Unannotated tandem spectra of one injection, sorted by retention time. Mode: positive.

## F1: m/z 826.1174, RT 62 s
  623.0325 (I=13)
  622.0288 (I=100)
  205.0975 (I=14)
  188.0698 (I=24)

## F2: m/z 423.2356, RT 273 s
  423.2353 (I=100)
  421.2193 (I=10)
  131.0027 (I=3)

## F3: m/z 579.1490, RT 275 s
  579.1499 (I=31)
  433.1091 (I=8)
  417.3360 (I=8)
  416.3214 (I=8)
  416.1114 (I=6)
  415.3157 (I=15)
  415.1041 (I=22)
  397.0894 (I=8)
  313.0698 (I=24)
  283.0573 (I=8)
  274.2181 (I=6)
  273.2213 (I=44)
  272.2086 (I=21)
  271.2051 (I=100)
  255.2089 (I=17)
  254.1997 (I=7)
  253.1950 (I=38)
  175.1123 (I=8)
  161.1304 (I=13)
  147.1144 (I=6)
  147.0448 (I=34)
  115.0759 (I=6)

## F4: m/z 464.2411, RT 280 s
  464.2422 (I=20)
  185.0738 (I=4)
  184.0727 (I=100)
  124.9995 (I=11)
  104.1069 (I=17)
  86.0971 (I=4)

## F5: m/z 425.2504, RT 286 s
  425.2495 (I=100)
  423.2341 (I=47)
  313.2057 (I=6)
  131.0034 (I=9)

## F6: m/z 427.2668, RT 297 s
  427.2676 (I=100)
  425.2491 (I=18)
  424.2352 (I=4)

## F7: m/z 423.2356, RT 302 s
  423.2354 (I=100)
  421.2210 (I=12)
  351.1850 (I=5)
  295.1551 (I=5)
  269.1026 (I=5)

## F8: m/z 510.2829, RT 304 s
  339.2639 (I=4)
  338.2680 (I=20)
  321.2625 (I=7)
  320.2580 (I=24)
  302.2503 (I=14)
  239.1809 (I=11)
  238.1799 (I=100)
  183.0420 (I=3)

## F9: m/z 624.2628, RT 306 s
  622.0295 (I=100)
  558.0170 (I=4)
  540.0068 (I=11)
  477.9884 (I=4)

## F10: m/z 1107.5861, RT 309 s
  1107.5999 (I=13)
  881.4802 (I=14)
  880.4763 (I=50)
  879.4760 (I=53)
  852.4806 (I=5)
  851.4695 (I=7)
  734.4142 (I=11)
  733.4160 (I=35)
  732.4078 (I=100)
  704.4080 (I=6)
  621.3306 (I=10)
  620.3277 (I=31)
  619.3245 (I=85)
  592.3353 (I=9)
  591.3327 (I=21)
  563.3484 (I=7)
  478.2439 (I=4)
  381.1928 (I=6)
  376.1845 (I=19)
  245.1300 (I=5)
  230.1199 (I=12)
  229.1175 (I=67)

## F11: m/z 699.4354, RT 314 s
  699.4376 (I=8)
  388.2084 (I=4)
  387.2058 (I=20)
  371.1968 (I=3)
  370.1982 (I=20)
  369.1952 (I=100)
  351.1852 (I=5)
  229.0751 (I=3)

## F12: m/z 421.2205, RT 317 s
  421.2187 (I=100)
  335.1819 (I=23)
  293.2149 (I=7)
  131.0016 (I=5)
  112.9910 (I=6)

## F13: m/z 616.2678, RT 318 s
  558.0196 (I=40)
  540.0054 (I=100)
  477.9914 (I=36)
  475.9983 (I=18)
  455.9900 (I=14)
  393.9698 (I=22)
  353.9512 (I=19)
  331.9529 (I=15)
  289.9442 (I=16)
  176.0370 (I=17)

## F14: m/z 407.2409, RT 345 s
  407.2408 (I=100)
  405.2245 (I=3)
  333.2072 (I=2)

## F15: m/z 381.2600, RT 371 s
  381.2615 (I=100)
  379.2459 (I=23)

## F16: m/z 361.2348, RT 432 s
  361.2348 (I=100)
  275.1596 (I=10)

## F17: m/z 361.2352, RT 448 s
  361.2351 (I=100)
  359.2192 (I=19)

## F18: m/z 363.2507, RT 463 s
  363.2502 (I=100)
  361.2315 (I=11)

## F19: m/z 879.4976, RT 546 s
  879.4966 (I=100)
  877.4784 (I=7)
  623.2534 (I=4)
  621.4810 (I=5)
  601.4989 (I=4)
  600.5138 (I=6)
  599.5037 (I=16)
  578.5220 (I=8)
  577.5189 (I=29)
  576.5060 (I=6)
  575.4991 (I=19)
  461.2007 (I=7)
  305.0034 (I=5)
  287.9980 (I=4)
  286.9884 (I=83)
  283.0177 (I=48)

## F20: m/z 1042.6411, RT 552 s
  1042.6448 (I=8)
  1007.6298 (I=5)
  844.5677 (I=4)
  826.5581 (I=5)
  797.5519 (I=10)
  796.5474 (I=22)
  579.5245 (I=10)
  578.5253 (I=35)
  577.5186 (I=100)
  576.5070 (I=5)
  575.5023 (I=17)
  466.1304 (I=12)
  448.1275 (I=3)
  430.1061 (I=4)
  268.0595 (I=4)
  250.0502 (I=7)
  220.0378 (I=24)
  152.0716 (I=10)
  142.0252 (I=3)

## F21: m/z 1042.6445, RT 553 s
  1042.6357 (I=7)
  1006.6169 (I=5)
  879.4882 (I=4)
  844.5748 (I=3)
  826.5538 (I=5)
  798.5610 (I=3)
  797.5552 (I=6)
  796.5485 (I=18)
  579.5268 (I=11)
  578.5224 (I=49)
  577.5184 (I=100)
  576.5082 (I=6)
  575.5012 (I=11)
  466.1307 (I=10)
  448.1266 (I=5)
  430.1120 (I=4)
  250.0508 (I=5)
  220.0348 (I=17)
  152.0732 (I=7)

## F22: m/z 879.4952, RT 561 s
  879.4996 (I=100)
  796.5437 (I=2)
  623.2505 (I=3)
  579.5270 (I=4)
  578.5248 (I=19)
  577.5184 (I=56)
  575.5041 (I=7)
  461.2064 (I=4)
  305.0014 (I=7)
  287.9921 (I=6)
  286.9893 (I=82)
  283.0165 (I=9)
  268.9848 (I=3)
  268.0609 (I=3)
  265.2506 (I=2)
  220.0342 (I=3)
  188.0940 (I=3)

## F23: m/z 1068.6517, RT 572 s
  1068.6600 (I=7)
  1033.6478 (I=3)
  870.5724 (I=3)
  823.5687 (I=9)
  822.5605 (I=20)
  605.5452 (I=6)
  604.5379 (I=42)
  603.5344 (I=100)
  602.5281 (I=3)
  601.5175 (I=3)
  466.1311 (I=8)
  448.1229 (I=4)
  286.0706 (I=3)
  265.2528 (I=4)
  250.0493 (I=3)
  220.0364 (I=16)
  152.0718 (I=5)

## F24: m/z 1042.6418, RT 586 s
  1042.6488 (I=7)
  1007.6319 (I=3)
  844.5710 (I=3)
  826.5569 (I=4)
  797.5567 (I=6)
  796.5475 (I=14)
  579.5220 (I=11)
  578.5227 (I=41)
  577.5201 (I=100)
  575.5125 (I=5)
  466.1326 (I=10)
  448.1214 (I=4)
  430.1154 (I=3)
  268.0573 (I=3)
  250.0469 (I=4)
  220.0370 (I=14)
  188.0903 (I=4)
  152.0740 (I=3)

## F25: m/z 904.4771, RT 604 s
  904.4774 (I=58)
  901.7322 (I=6)
  633.4924 (I=12)
  604.5421 (I=26)
  603.5341 (I=68)
  601.5167 (I=5)
  599.5086 (I=7)
  326.0602 (I=5)
  307.9834 (I=11)
  306.9842 (I=14)
  305.9804 (I=100)
  303.9828 (I=5)
  286.9901 (I=16)
  188.0934 (I=5)

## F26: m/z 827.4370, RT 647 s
  685.5389 (I=3)
  661.5287 (I=12)
  660.5284 (I=44)
  659.5207 (I=100)
  571.4721 (I=3)
  549.4898 (I=5)
  409.3291 (I=3)
  377.2699 (I=5)
  355.2856 (I=3)

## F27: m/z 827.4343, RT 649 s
  685.5334 (I=3)
  661.5239 (I=10)
  660.5284 (I=39)
  659.5228 (I=100)
  571.4792 (I=4)
  549.4925 (I=4)
  409.3362 (I=3)

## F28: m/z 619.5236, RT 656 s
  619.5279 (I=7)
  558.0164 (I=34)
  541.0110 (I=7)
  540.0051 (I=100)
  478.9936 (I=4)
  477.9886 (I=42)
  475.9913 (I=20)
  457.9804 (I=7)
  455.9873 (I=23)
  415.9704 (I=10)
  413.9763 (I=13)
  395.9684 (I=4)
  393.9708 (I=25)
  391.9753 (I=4)
  353.9562 (I=6)
  351.9609 (I=10)
  331.9537 (I=11)
  329.9595 (I=6)
  311.9455 (I=4)
  291.9341 (I=5)
  289.9426 (I=6)
  287.9458 (I=4)

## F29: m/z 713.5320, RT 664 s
  711.5508 (I=57)
  646.5439 (I=49)
  645.5447 (I=100)
  601.5152 (I=8)
  461.1994 (I=7)
  409.3251 (I=5)

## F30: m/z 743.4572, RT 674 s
  743.4586 (I=100)
  741.4443 (I=27)
  686.5314 (I=10)
  685.5487 (I=11)
  672.5493 (I=5)
  601.5160 (I=8)
  599.5076 (I=5)
  464.2257 (I=7)
  463.2181 (I=13)
  462.2036 (I=5)
  461.1989 (I=27)
  306.2831 (I=4)
  142.9459 (I=6)
  124.9357 (I=6)

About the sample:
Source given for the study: food metagenome
Mass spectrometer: maXis
Method: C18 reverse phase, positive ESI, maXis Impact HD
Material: food
Extract: ethanol-water
Data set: GFOP - Food - Plate1-26;28
Keywords: Food, Global FoodOmics, GFOP, Beverage
Repository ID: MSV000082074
